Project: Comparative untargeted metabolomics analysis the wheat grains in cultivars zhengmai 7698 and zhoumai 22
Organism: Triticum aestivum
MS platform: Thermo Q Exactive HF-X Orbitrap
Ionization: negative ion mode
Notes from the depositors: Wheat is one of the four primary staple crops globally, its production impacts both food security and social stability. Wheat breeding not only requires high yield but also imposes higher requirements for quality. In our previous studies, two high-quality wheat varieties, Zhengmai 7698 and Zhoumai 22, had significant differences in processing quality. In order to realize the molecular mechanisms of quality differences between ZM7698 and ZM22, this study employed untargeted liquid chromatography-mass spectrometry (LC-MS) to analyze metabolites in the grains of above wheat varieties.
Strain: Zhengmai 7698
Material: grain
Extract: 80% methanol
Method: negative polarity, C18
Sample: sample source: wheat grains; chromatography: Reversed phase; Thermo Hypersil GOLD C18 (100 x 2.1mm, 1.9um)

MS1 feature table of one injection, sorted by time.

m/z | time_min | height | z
377.2910 | 6.20 | 6.1e6 | -
361.0104 | 6.20 | 4.8e6 | -
365.0043 | 6.20 | 4.5e6 | -
497.0244 | 6.20 | 4.1e6 | -
413.0047 | 6.20 | 4.0e6 | -
451.0391 | 6.20 | 3.6e6 | -
481.0121 | 6.20 | 3.2e6 | -
258.9813 | 6.20 | 3.1e6 | -
399.0261 | 6.20 | 3.0e6 | -
459.0086 | 6.20 | 2.6e6 | -
433.0473 | 6.20 | 2.4e6 | -
409.0300 | 6.20 | 2.2e6 | -
589.3224 | 6.20 | 2.1e6 | -
499.0027 | 6.20 | 2.1e6 | -
823.3988 | 6.20 | 1.9e6 | -
577.0328 | 6.20 | 1.5e6 | -
559.0412 | 6.20 | 1.4e6 | -
453.0367 | 6.20 | 1.3e6 | -
495.0463 | 6.20 | 1.1e6 | -
300.9916 | 6.21 | 6.4e6 | -
433.0113 | 6.21 | 6.0e6 | -
421.0113 | 6.21 | 4.8e6 | -
299.0266 | 6.21 | 4.6e6 | -
315.0073 | 6.21 | 4.4e6 | -
316.9860 | 6.21 | 4.2e6 | -
447.0273 | 6.21 | 4.2e6 | -
299.0139 | 6.21 | 3.9e6 | -
382.9953 | 6.21 | 3.6e6 | -
348.9921 | 6.21 | 3.4e6 | -
319.0184 | 6.21 | 3.2e6 | -
479.0336 | 6.21 | 3.1e6 | -
461.0053 | 6.21 | 2.9e6 | -
377.0231 | 6.21 | 2.7e6 | -
423.2967 | 6.21 | 2.6e6 | -
517.0307 | 6.21 | 2.3e6 | -
375.0263 | 6.21 | 2.3e6 | -
341.0218 | 6.21 | 2.3e6 | -
441.0361 | 6.21 | 1.9e6 | -
351.0256 | 6.21 | 1.8e6 | -
461.0432 | 6.21 | 1.8e6 | -
349.1999 | 6.21 | 1.8e6 | -
563.0138 | 6.21 | 1.7e6 | -
499.0401 | 6.21 | 1.7e6 | -
413.0418 | 6.21 | 1.5e6 | -
321.1707 | 6.21 | 1.3e6 | -
378.9833 | 6.21 | 1.1e6 | -
395.2053 | 6.22 | 7.8e6 | 1
423.0077 | 6.22 | 6.1e6 | -
345.2282 | 6.22 | 5.3e6 | -
367.0823 | 6.22 | 3.3e6 | -
463.1933 | 6.22 | 2.3e6 | -
367.2104 | 6.22 | 2.3e6 | -
251.0924 | 6.22 | 2.1e6 | -
436.9863 | 6.22 | 2.0e6 | -
431.2291 | 6.22 | 1.9e6 | -
582.8812 | 6.22 | 1.4e6 | -
556.2336 | 6.23 | 4.4e6 | -
359.0137 | 6.23 | 3.4e6 | -
237.1106 | 6.24 | 5.4e6 | -
339.0873 | 6.24 | 4.5e6 | -
293.0222 | 6.24 | 2.0e6 | -
578.2150 | 6.24 | 1.4e6 | -
280.9852 | 6.25 | 5.5e6 | -
342.9827 | 6.25 | 2.6e6 | -
236.9790 | 6.25 | 2.4e6 | -
391.1740 | 6.25 | 1.6e6 | -
409.1867 | 6.25 | 1.5e6 | -
305.0030 | 6.26 | 6.3e6 | -
429.0366 | 6.26 | 2.6e6 | -
157.0861 | 6.26 | 2.6e6 | -
221.0816 | 6.26 | 2.6e6 | -
415.2348 | 6.26 | 1.6e6 | -
359.2807 | 6.27 | 3.9e6 | -
449.2759 | 6.27 | 2.7e6 | -
391.0207 | 6.27 | 2.3e6 | -
447.2601 | 6.27 | 2.0e6 | -
325.0287 | 6.27 | 1.6e6 | -
435.9577 | 6.28 | 5.5e6 | -
338.9884 | 6.28 | 4.2e6 | -
415.0016 | 6.28 | 3.8e6 | -
199.1334 | 6.28 | 2.9e6 | -
425.0241 | 6.28 | 2.6e6 | -
441.0180 | 6.28 | 2.5e6 | -
515.2860 | 6.28 | 2.1e6 | -
439.0392 | 6.28 | 1.3e6 | -
399.2366 | 6.29 | 8.2e6 | 1
571.3106 | 6.29 | 6.1e6 | 1
374.9890 | 6.29 | 5.1e6 | -
465.0177 | 6.29 | 4.6e6 | -
346.9942 | 6.29 | 4.6e6 | -
325.0093 | 6.29 | 4.5e6 | -
312.9917 | 6.29 | 4.0e6 | -
395.0138 | 6.29 | 3.8e6 | -
307.0182 | 6.29 | 3.1e6 | -
461.0242 | 6.29 | 2.6e6 | -
493.0117 | 6.29 | 2.4e6 | -
466.9959 | 6.29 | 2.3e6 | -
125.0961 | 6.29 | 2.3e6 | -
467.2242 | 6.29 | 2.0e6 | -
443.0335 | 6.29 | 1.9e6 | -
422.9894 | 6.29 | 1.6e6 | -
353.2320 | 6.29 | 1.4e6 | -
399.1790 | 6.29 | 1.2e6 | -
169.0862 | 6.30 | 6.2e6 | -
380.9982 | 6.30 | 3.8e6 | -
345.0162 | 6.30 | 3.7e6 | -
408.9921 | 6.30 | 3.4e6 | -
428.9986 | 6.30 | 2.9e6 | -
237.0742 | 6.30 | 2.5e6 | -
637.2827 | 6.30 | 2.0e6 | -
344.9793 | 6.30 | 1.6e6 | -
349.1633 | 6.30 | 1.4e6 | -
263.1653 | 6.30 | 1.3e6 | -
524.9994 | 6.30 | 1.3e6 | -
543.0282 | 6.30 | 1.2e6 | -
569.2947 | 6.31 | 7.4e6 | 1
337.0098 | 6.31 | 4.8e6 | -
281.1759 | 6.31 | 3.1e6 | -
376.9857 | 6.31 | 2.7e6 | -
483.0449 | 6.31 | 2.6e6 | -
264.1581 | 6.31 | 2.1e6 | -
310.1640 | 6.31 | 2.0e6 | -
383.0316 | 6.31 | 1.6e6 | -
393.0354 | 6.31 | 1.3e6 | -
353.0041 | 6.32 | 5.2e6 | -
302.9874 | 6.32 | 5.0e6 | -
385.2234 | 6.32 | 2.6e6 | -
490.9954 | 6.32 | 2.3e6 | -
491.0338 | 6.32 | 2.1e6 | -
410.9894 | 6.32 | 1.9e6 | -
373.0291 | 6.32 | 1.5e6 | -
249.1107 | 6.33 | 6.4e6 | -
314.9878 | 6.33 | 5.2e6 | -
183.1384 | 6.33 | 4.8e6 | -
321.1708 | 6.33 | 4.8e6 | -
343.0005 | 6.33 | 4.0e6 | -
403.0012 | 6.33 | 3.8e6 | -
357.0161 | 6.33 | 3.5e6 | -
409.0114 | 6.33 | 3.1e6 | -
363.2180 | 6.33 | 2.4e6 | -
328.9861 | 6.33 | 2.2e6 | -
511.0022 | 6.33 | 1.8e6 | -
317.0981 | 6.33 | 1.5e6 | -
523.0397 | 6.33 | 1.4e6 | -
577.0311 | 6.33 | 1.4e6 | -
475.0390 | 6.33 | 1.4e6 | -
221.1180 | 6.34 | 8.5e6 | 1
357.0932 | 6.34 | 6.4e6 | -
393.0174 | 6.34 | 3.0e6 | -
425.0807 | 6.34 | 3.0e6 | -
398.9892 | 6.34 | 2.4e6 | -
379.0755 | 6.34 | 2.2e6 | -
493.0672 | 6.34 | 2.0e6 | -
447.0626 | 6.34 | 1.9e6 | -
366.9836 | 6.34 | 1.8e6 | -
371.0315 | 6.34 | 1.4e6 | -
311.0879 | 6.35 | 6.9e6 | -
360.9917 | 6.35 | 2.6e6 | -
326.2056 | 6.35 | 1.7e6 | -
535.3113 | 6.35 | 1.6e6 | -
473.0431 | 6.35 | 1.4e6 | -
142.9915 | 6.35 | 1.2e6 | -
331.0009 | 6.36 | 4.5e6 | -
274.9762 | 6.36 | 4.3e6 | -
372.9914 | 6.36 | 2.8e6 | -
233.1156 | 6.36 | 2.1e6 | -
465.2084 | 6.37 | 3.1e6 | -
407.0137 | 6.37 | 2.9e6 | -
503.0149 | 6.37 | 2.8e6 | -
457.0112 | 6.37 | 2.5e6 | -
351.2157 | 6.37 | 2.3e6 | -
434.9897 | 6.37 | 2.1e6 | -
463.0394 | 6.37 | 1.8e6 | -
493.0493 | 6.37 | 1.6e6 | -
409.1869 | 6.37 | 1.3e6 | -
529.0306 | 6.38 | 2.9e6 | -
459.0272 | 6.38 | 2.4e6 | -
235.1338 | 6.38 | 2.3e6 | -
473.0244 | 6.38 | 2.1e6 | -
457.0305 | 6.38 | 2.0e6 | -
423.2866 | 6.38 | 1.6e6 | -
373.1632 | 6.39 | 6.6e6 | -
455.0140 | 6.39 | 5.4e6 | -
334.9952 | 6.39 | 4.7e6 | -
417.0170 | 6.39 | 4.4e6 | -
469.0296 | 6.39 | 4.3e6 | -
377.0043 | 6.39 | 4.2e6 | -
505.0112 | 6.39 | 4.2e6 | -
439.0017 | 6.39 | 4.1e6 | -
313.2749 | 6.39 | 4.0e6 | -
406.9954 | 6.39 | 3.9e6 | -
370.9948 | 6.39 | 3.9e6 | -
515.0146 | 6.39 | 3.6e6 | -
471.0081 | 6.39 | 3.5e6 | -
384.9926 | 6.39 | 3.5e6 | -
411.0080 | 6.39 | 3.5e6 | -
477.0176 | 6.39 | 3.3e6 | -
430.9954 | 6.39 | 3.3e6 | -
282.9813 | 6.39 | 3.3e6 | -
429.0173 | 6.39 | 3.3e6 | -
311.2593 | 6.39 | 3.2e6 | -
463.0019 | 6.39 | 3.2e6 | -
350.9889 | 6.39 | 3.2e6 | -
485.0244 | 6.39 | 3.2e6 | -
449.0235 | 6.39 | 3.1e6 | -
547.0214 | 6.39 | 3.1e6 | -
340.9852 | 6.39 | 3.1e6 | -
362.9888 | 6.39 | 3.0e6 | -
533.0430 | 6.39 | 2.9e6 | -
533.0054 | 6.39 | 2.7e6 | -
439.0201 | 6.39 | 2.6e6 | -
431.0327 | 6.39 | 2.6e6 | -
432.9922 | 6.39 | 2.6e6 | -
411.0266 | 6.39 | 2.5e6 | -
468.9923 | 6.39 | 2.5e6 | -
517.0111 | 6.39 | 2.5e6 | -
401.0227 | 6.39 | 2.5e6 | -
491.0151 | 6.39 | 2.4e6 | -
561.0381 | 6.39 | 2.4e6 | -
443.1667 | 6.39 | 2.3e6 | -
497.0054 | 6.39 | 2.2e6 | -
456.9924 | 6.39 | 2.2e6 | -
364.9853 | 6.39 | 2.2e6 | -
442.9956 | 6.39 | 2.1e6 | -
475.0016 | 6.39 | 2.1e6 | -
515.0511 | 6.39 | 2.1e6 | -
525.0184 | 6.39 | 2.1e6 | -
535.0213 | 6.39 | 2.1e6 | -
289.1809 | 6.39 | 2.1e6 | -
400.9862 | 6.39 | 1.9e6 | -
444.9927 | 6.39 | 1.9e6 | -
465.0533 | 6.39 | 1.9e6 | -
565.0511 | 6.39 | 1.8e6 | -
433.0298 | 6.39 | 1.8e6 | -
478.9957 | 6.39 | 1.8e6 | -
553.0113 | 6.39 | 1.8e6 | -
171.1019 | 6.39 | 1.8e6 | -
446.9896 | 6.39 | 1.8e6 | -
509.0053 | 6.39 | 1.8e6 | -
533.1962 | 6.39 | 1.7e6 | -
329.1738 | 6.39 | 1.7e6 | -
601.0320 | 6.39 | 1.7e6 | -
539.0344 | 6.39 | 1.7e6 | -
541.0314 | 6.39 | 1.7e6 | -
543.0082 | 6.39 | 1.6e6 | -
392.9798 | 6.39 | 1.6e6 | -
549.0369 | 6.39 | 1.6e6 | -
503.0336 | 6.39 | 1.6e6 | -
575.0142 | 6.39 | 1.5e6 | -
209.1179 | 6.39 | 1.5e6 | -
334.9775 | 6.39 | 1.4e6 | -
521.0240 | 6.39 | 1.4e6 | -
317.0044 | 6.40 | 5.1e6 | -
322.9940 | 6.40 | 5.1e6 | -
487.0204 | 6.40 | 5.0e6 | -
363.0072 | 6.40 | 4.6e6 | -
397.0106 | 6.40 | 4.5e6 | -
379.0010 | 6.40 | 4.5e6 | -
473.0044 | 6.40 | 4.4e6 | -
453.0177 | 6.40 | 4.2e6 | -
483.0084 | 6.40 | 4.1e6 | -
440.9984 | 6.40 | 4.0e6 | -
435.0075 | 6.40 | 4.0e6 | -
519.0267 | 6.40 | 3.9e6 | -
375.0070 | 6.40 | 3.9e6 | -
394.9950 | 6.40 | 3.6e6 | -
501.0362 | 6.40 | 3.6e6 | -
467.0139 | 6.40 | 3.4e6 | -
324.2181 | 6.40 | 3.4e6 | -
537.0175 | 6.40 | 3.2e6 | -
443.0147 | 6.40 | 3.1e6 | -
452.9982 | 6.40 | 2.9e6 | -
543.3177 | 6.40 | 2.9e6 | -
404.9982 | 6.40 | 2.8e6 | -
425.0049 | 6.40 | 2.8e6 | -
437.0045 | 6.40 | 2.8e6 | -
495.0082 | 6.40 | 2.8e6 | -
479.0147 | 6.40 | 2.8e6 | -
475.0209 | 6.40 | 2.7e6 | -
369.0167 | 6.40 | 2.7e6 | -
509.0240 | 6.40 | 2.7e6 | -
500.9992 | 6.40 | 2.6e6 | -
285.2071 | 6.40 | 2.5e6 | -
420.9922 | 6.40 | 2.5e6 | -
565.0115 | 6.40 | 2.3e6 | -
389.0231 | 6.40 | 2.3e6 | -
493.2400 | 6.40 | 2.3e6 | -
469.0111 | 6.40 | 2.3e6 | -
545.0252 | 6.40 | 2.2e6 | -
511.0398 | 6.40 | 2.2e6 | -
531.0083 | 6.40 | 2.1e6 | -
597.0183 | 6.40 | 2.1e6 | -
507.0276 | 6.40 | 2.0e6 | -
531.0275 | 6.40 | 2.0e6 | -
458.9892 | 6.40 | 1.9e6 | -
421.0294 | 6.40 | 1.9e6 | -
476.9992 | 6.40 | 1.9e6 | -
423.0273 | 6.40 | 1.9e6 | -
487.0014 | 6.40 | 1.8e6 | -
543.0469 | 6.40 | 1.8e6 | -
483.0275 | 6.40 | 1.7e6 | -
512.9984 | 6.40 | 1.6e6 | -
567.0280 | 6.40 | 1.5e6 | -
320.9789 | 6.40 | 1.4e6 | -
491.2243 | 6.40 | 1.3e6 | -
505.0301 | 6.40 | 1.2e6 | -
573.0393 | 6.40 | 1.1e6 | -
423.2367 | 6.41 | 5.3e6 | 1
298.9946 | 6.41 | 4.8e6 | -
179.1070 | 6.41 | 3.2e6 | -
354.9832 | 6.41 | 2.7e6 | -
481.0298 | 6.41 | 2.5e6 | -
499.0207 | 6.41 | 2.4e6 | -
579.0289 | 6.41 | 2.2e6 | -
523.0018 | 6.41 | 2.1e6 | -
341.0618 | 6.41 | 6.2e6 | -
251.0924 | 6.41 | 6.1e6 | -
551.0342 | 6.41 | 2.7e6 | -
488.9988 | 6.41 | 2.5e6 | -
454.9952 | 6.41 | 1.8e6 | -
389.2912 | 6.41 | 1.6e6 | -
445.0113 | 6.42 | 3.6e6 | -
273.0746 | 6.42 | 3.2e6 | -
447.0081 | 6.42 | 3.0e6 | -
485.0047 | 6.42 | 2.5e6 | -
527.0145 | 6.42 | 2.5e6 | -
409.0487 | 6.42 | 2.3e6 | -
529.0110 | 6.42 | 1.9e6 | -
557.0246 | 6.42 | 1.7e6 | -
356.9795 | 6.42 | 1.6e6 | -
402.9837 | 6.42 | 1.6e6 | -
563.0353 | 6.42 | 1.2e6 | -
355.2105 | 6.43 | 4.3e6 | -
296.9783 | 6.43 | 3.7e6 | -
387.0076 | 6.43 | 3.3e6 | -
392.9984 | 6.43 | 3.2e6 | -
396.9919 | 6.43 | 2.7e6 | -
569.0246 | 6.43 | 2.3e6 | -
589.3233 | 6.43 | 2.3e6 | -
298.9765 | 6.43 | 2.2e6 | -
559.0218 | 6.43 | 1.7e6 | -
480.9922 | 6.43 | 1.7e6 | -
611.0361 | 6.43 | 1.5e6 | -
344.9792 | 6.43 | 1.3e6 | -
487.3280 | 6.44 | 3.0e6 | -
567.3156 | 6.44 | 2.1e6 | -
388.9858 | 6.44 | 1.9e6 | -
471.0269 | 6.44 | 1.8e6 | -
195.1385 | 6.45 | 5.0e6 | -
229.1443 | 6.46 | 4.0e6 | -
223.1337 | 6.46 | 2.5e6 | -
251.1264 | 6.46 | 2.4e6 | -
130.9914 | 6.46 | 1.0e6 | -
485.3121 | 6.47 | 6.5e6 | -
355.0005 | 6.47 | 5.1e6 | -
419.0137 | 6.47 | 3.1e6 | -
297.0470 | 6.47 | 2.3e6 | -
329.0984 | 6.47 | 2.3e6 | -
489.0177 | 6.47 | 2.1e6 | -
553.3001 | 6.47 | 1.9e6 | -
205.0865 | 6.47 | 1.5e6 | -
593.0463 | 6.47 | 1.5e6 | -
539.0146 | 6.47 | 1.4e6 | -
507.2613 | 6.48 | 3.4e6 | -
547.3497 | 6.48 | 2.8e6 | -
249.0768 | 6.48 | 2.3e6 | -
583.0420 | 6.48 | 1.9e6 | -
455.0331 | 6.48 | 1.6e6 | -
453.0354 | 6.48 | 1.3e6 | -
180.9885 | 6.48 | 1.3e6 | -
550.9946 | 6.48 | 1.2e6 | -
547.0586 | 6.48 | 1.1e6 | -
583.0000 | 6.48 | 1.1e6 | -
492.9919 | 6.48 | 1.1e6 | -
177.0914 | 6.49 | 3.4e6 | -
521.0053 | 6.49 | 2.1e6 | -
224.0269 | 6.49 | 2.0e6 | -
507.0081 | 6.49 | 1.9e6 | -
513.0362 | 6.49 | 1.8e6 | -
493.0306 | 6.49 | 1.7e6 | -
424.9861 | 6.49 | 1.7e6 | -
545.0051 | 6.49 | 1.6e6 | -
239.0595 | 6.50 | 8.5e6 | -
373.2597 | 6.50 | 6.7e6 | 1
412.9857 | 6.50 | 1.7e6 | -
441.2474 | 6.50 | 1.5e6 | -
543.0276 | 6.50 | 1.2e6 | -
359.2811 | 6.51 | 1.3e6 | -
213.1491 | 6.51 | 1.1e6 | -
225.0249 | 6.52 | 1.6e6 | -
349.1999 | 6.52 | 1.2e6 | -
378.9824 | 6.52 | 1.2e6 | -
265.1483 | 6.52 | 1.1e6 | -
297.0160 | 6.52 | 1.1e6 | -
503.3229 | 6.53 | 6.8e6 | 1
427.0019 | 6.53 | 2.9e6 | -
511.0209 | 6.53 | 1.9e6 | -
486.3155 | 6.53 | 1.8e6 | -
267.1966 | 6.53 | 1.5e6 | -
524.9987 | 6.53 | 1.3e6 | -
